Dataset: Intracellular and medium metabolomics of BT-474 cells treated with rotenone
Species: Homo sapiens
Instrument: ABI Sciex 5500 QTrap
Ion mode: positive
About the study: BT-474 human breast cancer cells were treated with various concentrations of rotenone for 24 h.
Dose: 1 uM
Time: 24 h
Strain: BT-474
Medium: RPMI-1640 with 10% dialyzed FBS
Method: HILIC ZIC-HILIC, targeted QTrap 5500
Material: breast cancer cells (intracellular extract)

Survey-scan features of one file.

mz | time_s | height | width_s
456.800 | 250 | 7.1e2 | 12
69.070 | 263 | 6.6e6 | 14
456.800 | 263 | 3.9e2 | 10
86.096 | 264 | 7.0e6 | 27
90.055 | 378 | 7.5e6 | 17
90.055 | 401 | 1.0e6 | 10
122.027 | 407 | 9.7e4 | 14
76.039 | 413 | 2.3e6 | 11
60.080 | 584 | 2.6e6 | 21
